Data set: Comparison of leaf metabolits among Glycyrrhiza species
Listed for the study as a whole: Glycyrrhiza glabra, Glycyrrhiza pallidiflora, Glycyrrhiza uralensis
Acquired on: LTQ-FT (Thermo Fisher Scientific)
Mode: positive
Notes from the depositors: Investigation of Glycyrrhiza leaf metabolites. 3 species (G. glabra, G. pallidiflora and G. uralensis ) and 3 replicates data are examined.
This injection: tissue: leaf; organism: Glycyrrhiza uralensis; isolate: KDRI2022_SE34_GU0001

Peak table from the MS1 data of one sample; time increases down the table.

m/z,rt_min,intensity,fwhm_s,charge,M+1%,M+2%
1091.325,30.09,2.2e4,8,-,-,-
365.128,30.09,1.9e4,10,-,-,-
307.998,30.09,1.7e4,14,-,-,-
730.221,30.13,9.1e4,10,1,31,-
374.149,30.13,8.2e4,12,1,12,18
379.096,30.13,7.5e4,12,1,13,-
605.172,30.13,7.2e4,9,1,23,-
751.177,30.13,5.8e4,12,1,32,-
757.194,30.13,3.9e4,9,-,-,-
910.761,30.13,3.0e4,5,-,-,-
497.114,30.13,2.5e4,9,-,-,-
365.119,30.13,2.3e4,9,-,-,-
1086.371,30.13,2.2e4,15,-,-,-
587.161,30.13,2.2e4,6,-,-,-
457.168,30.13,2.0e4,11,-,-,-
376.082,30.13,1.7e4,12,-,-,-
356.615,30.13,1.6e4,6,-,-,-
374.142,30.15,7.1e4,19,1,17,21
475.218,30.15,6.1e4,6,-,-,-
988.471,30.15,1.8e4,13,-,-,-
441.071,30.15,1.6e4,11,-,-,-
613.197,30.15,1.5e4,6,-,-,-
853.312,30.17,8.8e4,9,1,42,13
848.356,30.17,8.0e4,9,1,60,-
681.169,30.17,3.1e4,7,-,-,-
848.339,30.17,2.8e4,9,-,-,-
239.063,30.17,2.7e4,15,-,-,-
853.263,30.17,1.9e4,7,-,-,-
989.255,30.20,9.2e4,7,1,49,11
457.207,30.20,5.7e4,10,1,21,-
503.113,30.20,4.7e4,7,2,41,-
345.570,30.20,3.6e4,6,-,-,-
984.300,30.20,3.3e4,9,-,-,-
967.273,30.20,3.1e4,9,-,-,-
492.228,30.20,2.9e4,10,-,-,-
379.039,30.20,2.5e4,12,-,-,-
497.183,30.20,2.0e4,10,-,-,-
848.308,30.20,1.9e4,7,-,-,-
989.192,30.20,1.7e4,7,1,47,-
853.294,30.20,1.6e4,9,-,-,-
